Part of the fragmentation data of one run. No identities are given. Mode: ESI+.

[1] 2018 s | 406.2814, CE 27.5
164.9210; 100
262.8885; 35
142.9390; 29
97.0079; 23
166.9167; 14
71.0580; 9
97.0620; 9
122.8553; 9
117.0775; 8
68.0908; 8
59.9922; 8
60.9711; 8

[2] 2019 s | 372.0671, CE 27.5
66.0006; 100
174.9926; 34
97.0083; 34
98.9848; 23
97.0052; 20
327.0775; 20
66.0026; 17
90.9775; 14
342.0791; 12
276.1555; 11
207.8261; 11
279.8651; 10
105.0283; 10
292.8690; 10

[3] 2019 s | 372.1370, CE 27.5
98.9848; 100
174.9928; 63
97.0086; 60
90.9773; 48
327.0792; 45
245.7511; 32
317.3073; 31
162.9746; 29
92.8920; 24
83.0430; 22

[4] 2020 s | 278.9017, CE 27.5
149.0237; 100
164.9209; 89
80.9486; 58
57.0708; 21
209.0811; 18
191.0708; 17
97.0074; 10
167.0343; 6
90.9773; 6
219.0574; 5
87.0448; 5
158.9131; 4
180.8954; 3
95.0498; 3
153.1766; 3
73.9796; 3
53.9903; 3

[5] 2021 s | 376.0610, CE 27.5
97.0086; 100
164.9207; 65
198.1308; 29
100.8553; 29
156.8510; 27
150.9837; 27
51.0599; 27
331.9647; 26
214.9089; 26
167.1350; 26
121.9643; 25
64.0574; 23
54.9929; 22

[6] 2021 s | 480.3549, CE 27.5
97.0060; 100
90.9775; 77
164.9214; 76
308.1538; 56
316.3831; 54
154.0816; 49
299.3584; 47
199.1632; 45
258.2292; 43
94.0627; 41

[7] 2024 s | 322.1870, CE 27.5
66.0588; 100
97.0086; 19
97.0054; 16
187.0977; 16
180.8950; 12
177.1352; 10
256.0894; 10
157.0497; 9
118.0700; 9
265.7545; 9
196.9329; 8
292.8998; 8
148.9625; 8
231.8799; 8

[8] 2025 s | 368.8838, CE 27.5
164.9209; 100
232.9082; 60
318.8459; 44
360.8928; 37
65.9478; 33
300.8354; 29
327.0787; 17
97.0083; 9
90.9773; 8
341.8630; 8
306.2802; 4
283.8801; 4
340.2745; 3
56.9597; 3
319.8736; 3
71.8758; 3
350.8883; 2

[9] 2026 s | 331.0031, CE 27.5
98.9848; 100
159.0421; 33
302.8685; 22
97.0065; 20
176.9896; 17
80.9485; 15
174.9928; 15
164.9207; 9
325.0822; 7
164.8586; 7
253.8198; 7
209.0931; 6
223.2389; 6
108.8881; 5

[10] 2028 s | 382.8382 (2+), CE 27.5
164.9210; 100
284.8708; 23
66.4124; 8
66.4144; 8
262.8885; 6
97.0085; 4
142.9388; 3
97.0056; 3
66.4158; 3
751.5198; 2
515.3827; 2
179.3416; 2
307.9365; 2
387.5469; 2
623.3741; 2
140.3761; 2
442.0625; 2
191.8545; 2

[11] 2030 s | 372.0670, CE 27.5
327.0793; 100
97.0071; 98
98.9848; 87
174.9924; 54
159.0419; 43
259.0895; 40
73.0310; 33

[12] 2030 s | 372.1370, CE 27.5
174.9928; 100
327.0782; 92
98.9848; 81
90.9773; 74
97.0063; 72
97.0092; 63
164.9209; 49
159.0421; 45
251.0002; 39
218.0934; 37
84.9647; 37
291.8049; 37
331.2975; 36

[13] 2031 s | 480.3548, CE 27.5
97.0078; 100
164.9208; 37
156.1749; 35
386.3696; 33
116.9747; 30
352.8421; 30
155.8576; 29
191.9253; 28
164.8860; 28
295.0623; 28
331.1001; 28

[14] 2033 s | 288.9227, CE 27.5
90.9773; 100
220.9350; 16
97.0087; 2
97.0058; 2
280.9929; 1

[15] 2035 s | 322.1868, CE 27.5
187.0970; 100
97.0063; 74
180.8951; 72
157.0499; 68
89.0607; 40
222.9823; 34
119.0802; 31
115.0762; 31
304.9186; 30
274.7442; 29
120.8713; 28
200.9910; 28
63.0731; 26

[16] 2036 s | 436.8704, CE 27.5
232.9083; 100
164.9209; 93
368.8229; 87
360.8926; 28
318.8454; 26
300.8351; 19
300.8956; 15
356.8007; 13
97.0056; 10
97.0086; 10
305.1893; 6
73.0738; 5
90.9775; 5

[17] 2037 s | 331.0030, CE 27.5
98.9847; 100
159.0419; 22
97.0058; 13
302.8681; 12
97.0090; 11
80.9486; 11
176.9900; 9
247.7397; 7
174.9932; 7
257.1241; 6
68.9754; 6
304.9818; 6
249.3101; 5
190.9187; 5
59.9338; 5
79.0146; 5

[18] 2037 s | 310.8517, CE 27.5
164.9209; 100
97.0073; 21
166.9170; 5
90.9774; 4

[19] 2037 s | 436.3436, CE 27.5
232.9084; 100
164.9209; 78
368.8229; 73
318.8455; 27
360.8927; 17
300.8962; 12
300.8354; 11
90.9773; 10
97.0062; 9
356.8008; 9
97.0088; 6
149.0233; 6
414.7119; 6
182.9307; 5
182.9046; 5
410.8891; 5
255.2636; 5
203.0351; 5

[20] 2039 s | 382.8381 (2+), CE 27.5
164.9209; 100
284.8703; 29
66.0079; 23
97.0083; 7
142.9391; 4
262.8891; 4
741.8849; 2
66.4603; 2
102.7655; 2
144.2747; 2
288.4770; 2
65.1905; 2
68.0970; 2
190.9214; 2
426.4598; 2
73.6211; 2
105.2841; 2
96.9614; 2

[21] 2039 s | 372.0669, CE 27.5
65.9115; 100
65.9095; 76
97.0078; 61
98.9848; 43
174.9924; 36
327.0786; 28
164.9210; 16
97.0050; 15
276.7457; 14
66.0527; 14
118.9152; 14
112.1362; 14
83.8722; 13
290.3258; 12
275.7073; 12

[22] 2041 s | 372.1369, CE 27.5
66.0020; 100
98.9847; 22
97.0086; 21
174.9925; 21
164.9212; 15
90.9774; 14
97.0053; 13
51.0386; 9
55.9185; 8
74.0952; 7
103.1434; 7

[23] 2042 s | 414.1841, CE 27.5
164.9209; 100
90.9773; 91
327.0778; 70
97.0086; 64
97.0056; 58
278.9017; 42
187.1627; 27
81.9705; 25

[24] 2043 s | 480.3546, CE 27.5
97.0061; 100
97.0088; 78
352.8452; 77
90.9773; 69
281.1913; 67
265.2451; 63
303.0092; 62
389.7661; 62
52.0052; 61
255.0444; 59
347.2455; 59
107.1304; 57

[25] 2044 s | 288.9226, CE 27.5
90.9773; 100
220.9349; 17
97.0071; 3

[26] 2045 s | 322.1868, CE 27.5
65.9998; 100
97.0083; 28
187.0967; 28
180.8948; 17
157.0502; 13
161.0808; 11
298.1146; 8
83.0910; 7
96.0713; 7
222.1387; 7

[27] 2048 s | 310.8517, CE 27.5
164.9208; 100
97.0068; 18
237.1129; 4
304.6933; 3
134.8287; 3
148.0759; 3

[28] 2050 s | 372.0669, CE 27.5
65.9111; 100
327.0783; 26
97.0085; 24
174.9926; 18
90.9771; 15
98.9849; 13
297.2536; 9
228.7789; 7
134.9668; 7
76.9336; 7
50.0381; 7
267.1382; 7
65.0773; 7
351.7842; 7
235.0497; 7
94.8558; 7
205.2208; 7

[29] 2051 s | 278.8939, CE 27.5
149.0237; 100
80.9486; 37
164.9210; 27
57.0708; 22
209.0812; 17
191.0706; 12
167.0343; 6
97.0080; 5
90.9773; 4
87.0447; 3
95.0498; 3
219.0575; 2
260.9582; 2
188.2125; 2
151.1026; 2

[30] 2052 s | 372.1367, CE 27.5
98.9849; 100
174.9929; 74
327.0791; 65
90.9773; 63
97.0082; 52
312.1217; 39
82.9111; 38
349.9300; 35
97.0056; 34
353.4145; 34
169.9020; 31
159.0425; 31

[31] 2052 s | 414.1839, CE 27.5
164.9207; 100
97.0065; 82
80.9487; 78
334.8184; 75
90.9773; 67
327.0778; 66
97.0092; 39
220.9347; 39
273.1061; 36
231.7514; 34
275.7181; 34
284.7135; 33
111.9573; 32

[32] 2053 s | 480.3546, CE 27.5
97.0084; 100
164.9208; 66
90.9773; 56
94.9289; 41
450.8924; 40
294.8797; 39
366.2215; 39
61.0928; 38
180.1506; 38
437.9933; 37
288.8730; 37
252.8846; 36
275.3067; 36
97.8552; 35
199.0007; 34
87.8866; 34

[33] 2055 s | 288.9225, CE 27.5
90.9773; 100
220.9350; 18
97.0066; 3

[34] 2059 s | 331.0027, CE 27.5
98.9848; 100
159.0421; 24
97.0088; 14
176.9896; 10
116.9953; 9
80.9486; 9
97.0053; 8
174.9926; 8
297.8799; 5
103.9892; 5
254.0200; 5
302.8681; 5
124.8807; 5
203.9016; 4
162.1820; 4
143.1332; 4

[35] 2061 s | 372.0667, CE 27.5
98.9847; 100
174.9925; 62
97.0061; 61
327.0774; 58
97.0088; 48
338.0862; 41
142.9149; 37
123.8868; 34
363.1659; 33
74.0414; 32
195.9197; 28

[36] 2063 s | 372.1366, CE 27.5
98.9847; 100
90.9773; 93
327.0789; 88
97.0063; 67
174.9925; 63
286.0116; 38
178.8753; 33
164.9212; 31
60.0072; 31
148.0221; 31
166.9933; 28
65.0136; 27

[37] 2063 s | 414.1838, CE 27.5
90.9774; 100
164.9210; 93
97.0075; 92
220.9352; 82
327.0792; 67
80.9486; 56
334.8188; 55
278.9031; 42
316.1892; 35
166.8141; 33
67.0307; 28
132.1185; 27
59.9179; 27
132.1689; 27

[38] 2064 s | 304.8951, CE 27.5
90.9773; 100
65.8545; 43
97.0068; 16
164.9208; 9
65.8526; 7
231.4682; 4
251.5673; 4
81.5529; 3
133.3956; 3
212.3232; 3
145.1975; 3
205.5503; 3
104.2978; 3
198.7059; 3
248.6709; 3
61.1807; 3

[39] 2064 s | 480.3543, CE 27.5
97.0086; 100
90.9772; 67
381.3423; 58
203.8808; 57
195.7660; 50
164.9210; 48
313.9016; 47
142.9664; 47
312.1721; 45
122.8706; 44
271.0481; 44
473.3980; 44
103.1276; 43
168.1929; 39
100.9878; 38
61.0453; 38

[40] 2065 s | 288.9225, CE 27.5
90.9773; 100
220.9351; 17
97.0078; 2
280.9933; 1

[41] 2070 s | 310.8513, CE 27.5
164.9208; 100
97.0085; 7
97.0056; 6
106.9510; 4
163.0166; 3
242.2487; 3
83.9196; 3
91.0725; 3

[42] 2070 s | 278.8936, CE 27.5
149.0236; 100
80.9486; 45
164.9209; 25
57.0708; 20
209.0812; 20
191.0705; 17
167.0344; 7
90.9773; 5
97.0079; 5
180.8945; 3
87.0448; 3
219.0570; 2
69.0093; 2
91.8833; 2
76.9413; 1
80.8949; 1

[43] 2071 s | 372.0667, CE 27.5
66.0505; 100
66.0525; 54
97.0071; 50
327.0787; 36
98.9850; 28
90.9773; 27
174.9927; 23
164.9211; 20
251.0012; 18
140.9637; 16
159.0423; 15
195.9094; 14
347.7680; 13
178.9389; 13
265.2581; 13
312.0236; 13
73.0291; 12
107.8540; 12

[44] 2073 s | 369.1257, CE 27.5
164.9208; 100
327.0787; 72
232.9082; 56
318.8459; 32
360.8928; 21
300.8343; 11
97.0071; 6
341.8626; 6
336.8548; 3
306.2798; 3
265.9421; 2
142.1209; 2
336.0550; 2
301.9834; 2
162.1235; 2
55.9189; 2

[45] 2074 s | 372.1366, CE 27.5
66.0033; 100
327.0790; 23
90.9775; 21
98.9848; 20
97.0088; 18
164.9209; 16
251.0005; 14
174.9925; 13
97.0057; 13
286.9509; 9
349.3478; 7

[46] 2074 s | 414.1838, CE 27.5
327.0778; 100
97.0084; 85
90.9773; 73
164.9209; 58
334.8184; 56
264.7107; 42
250.0333; 39
158.9642; 37
218.0395; 35
80.9485; 35
369.1256; 35
300.8170; 33
238.2172; 32
165.8980; 30
71.9857; 27

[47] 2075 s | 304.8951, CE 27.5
90.9773; 100
164.9209; 7
97.0061; 6
155.0706; 3
85.9724; 3
77.0547; 3

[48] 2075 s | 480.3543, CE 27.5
97.0078; 100
90.9773; 78
164.9207; 59
376.2610; 39
478.3734; 39
128.9542; 33
299.7140; 33
85.0682; 29
59.9690; 29
57.9962; 28

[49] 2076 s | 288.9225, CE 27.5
90.9773; 100
220.9350; 17
97.0086; 2
97.0059; 1
280.9914; 1
154.0865; 1
151.0350; 1

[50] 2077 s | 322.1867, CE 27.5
66.0198; 100
97.0084; 26
187.0973; 24
180.8950; 20
66.0180; 14
157.0502; 12
254.0076; 9
263.7444; 9
63.0044; 9
277.9454; 9
160.1073; 8
168.2196; 8
110.8722; 8
222.0434; 8
103.8935; 8
52.0680; 8
126.8831; 7

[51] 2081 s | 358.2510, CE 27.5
164.9209; 100
91.0549; 89
222.8797; 55
149.0239; 52
97.0080; 36
215.0839; 20
90.9772; 16
232.9077; 16
191.0710; 15
241.7548; 13
80.9487; 12
218.0796; 12
352.3478; 11
112.8635; 11
63.9462; 11
193.0721; 11
56.0593; 10
99.0447; 10

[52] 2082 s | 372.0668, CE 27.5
66.0527; 100
97.0060; 30
327.0792; 27
90.9773; 27
66.0508; 26
174.9925; 22
98.9849; 22
292.0258; 13
191.8146; 11
205.0820; 11
189.9335; 11
219.8866; 10
92.0215; 10
69.0847; 10
149.8256; 10
347.4051; 10

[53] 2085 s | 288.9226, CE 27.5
90.9773; 100
220.9350; 17
65.8858; 7
97.0062; 3
65.8877; 2
280.9929; 2

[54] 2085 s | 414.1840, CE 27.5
66.0087; 100
327.0786; 41
80.9486; 29
90.9774; 29
97.0082; 26
164.9208; 22
97.0055; 9
278.9004; 9
258.3084; 8
141.0507; 7

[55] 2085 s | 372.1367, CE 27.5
97.0076; 100
98.9847; 74
174.9928; 68
327.0782; 68
90.9772; 35
85.0877; 31
102.9030; 30
74.9233; 28
52.0466; 28
195.8536; 27
53.0207; 26

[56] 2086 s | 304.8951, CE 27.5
90.9773; 100
97.0073; 8
164.9210; 6
57.9579; 3
156.8978; 3
225.2688; 3

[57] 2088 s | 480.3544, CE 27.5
66.0973; 100
97.0072; 33
66.0958; 15
355.6791; 10
201.7751; 9
370.7416; 9
398.4046; 9
81.0704; 9
445.1782; 9
306.8538; 9
354.8364; 8
90.9774; 8
69.0459; 8
409.1453; 8
334.3171; 8
67.0302; 7
76.0715; 7

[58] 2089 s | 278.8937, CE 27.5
149.0237; 100
80.9486; 38
209.0812; 18
164.9209; 17
57.0708; 16
191.0706; 15
167.0345; 6
90.9773; 5
97.0061; 3
219.0574; 2
87.0447; 2
158.9126; 2
95.0500; 2
141.0060; 1
97.9935; 1
95.0621; 1
60.0406; 1
50.0440; 1

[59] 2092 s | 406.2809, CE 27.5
164.9210; 100
97.0080; 36
185.0814; 31
129.0188; 28
142.9392; 26
80.9486; 25
166.9168; 20
82.9455; 18
308.8477; 13
74.9295; 12
162.8780; 11
265.9031; 11
54.0354; 10
223.1549; 10
258.9568; 10

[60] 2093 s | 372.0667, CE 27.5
66.0512; 100
97.0070; 38
98.9848; 26
66.0532; 20
90.9774; 19
327.0787; 17
174.9926; 14
250.9991; 12
170.7960; 11
80.0994; 11
326.7946; 11
135.8412; 10
319.8731; 10
51.0187; 10
296.3167; 10

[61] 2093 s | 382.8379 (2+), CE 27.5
164.9209; 100
284.8705; 32
66.4145; 26
97.0072; 11
66.4162; 8
142.9389; 6
262.8895; 6
764.4199; 4
634.1095; 4
105.2201; 3
175.3817; 3
690.4966; 3
102.0730; 3
61.1606; 3
63.1716; 3
64.4358; 3
101.6114; 3
89.5987; 3

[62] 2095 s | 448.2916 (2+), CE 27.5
306.8523; 100
164.9209; 32
66.4222; 26
97.0080; 11
90.9774; 8
66.4204; 8
322.8266; 6
158.9641; 5
321.8384; 5
181.5043; 4
100.5749; 4
228.4341; 4
98.0833; 4
502.9040; 4
102.5721; 4
207.9068; 4
152.5831; 4
63.3332; 4

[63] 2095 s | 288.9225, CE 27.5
90.9773; 100
220.9350; 15
97.0059; 2
280.9932; 1

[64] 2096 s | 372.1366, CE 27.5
90.9773; 100
98.9849; 94
327.0789; 70
97.0057; 65
174.9927; 62
251.0018; 39
180.0379; 34
105.8683; 30
97.0929; 30
73.8874; 29
171.0760; 26
259.2652; 25

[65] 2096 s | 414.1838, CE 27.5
97.0073; 100
90.9773; 100
327.0794; 96
220.9352; 77
164.9211; 71
80.9486; 53
334.8184; 36
255.0586; 35
228.2316; 35
266.0603; 35
369.1253; 33
370.9626; 32
320.8164; 31
76.0696; 30
108.9405; 30
175.2043; 28
182.1319; 27

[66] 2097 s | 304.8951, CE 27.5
90.9773; 100
164.9210; 7
97.0062; 6
97.0089; 3
75.0559; 3
289.9080; 3
66.9606; 3
108.1216; 3
121.0456; 2
72.9944; 2
52.9844; 2
62.0891; 2

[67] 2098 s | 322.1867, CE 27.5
180.8950; 100
97.0068; 97
187.0971; 55
129.0551; 41
57.9254; 40
89.0603; 40
239.2697; 38
104.9270; 38
163.0159; 36
81.0780; 35
135.0808; 33
195.7885; 33
62.9550; 32
64.0331; 32

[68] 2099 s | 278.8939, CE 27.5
149.0237; 100
80.9486; 50
209.0813; 21
57.0708; 20
164.9210; 18
191.0708; 13
90.9773; 6
167.0341; 4
97.0065; 4
219.0570; 3
158.9128; 2
180.8946; 2
87.0447; 2
88.0029; 2
227.8411; 2
179.0717; 2
169.0820; 2
123.0809; 2

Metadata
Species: Homo sapiens
Acquired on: Thermo Q Exactive Orbitrap
Study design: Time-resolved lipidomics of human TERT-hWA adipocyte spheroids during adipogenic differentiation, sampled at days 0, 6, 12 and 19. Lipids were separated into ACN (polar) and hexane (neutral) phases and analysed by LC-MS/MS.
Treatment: adipogenic differentiation cocktail
Extract: hexane phase
Strain: TERT-hWA
Material: Adipocyte spheroids
Method: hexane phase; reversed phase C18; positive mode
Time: day 0
Title: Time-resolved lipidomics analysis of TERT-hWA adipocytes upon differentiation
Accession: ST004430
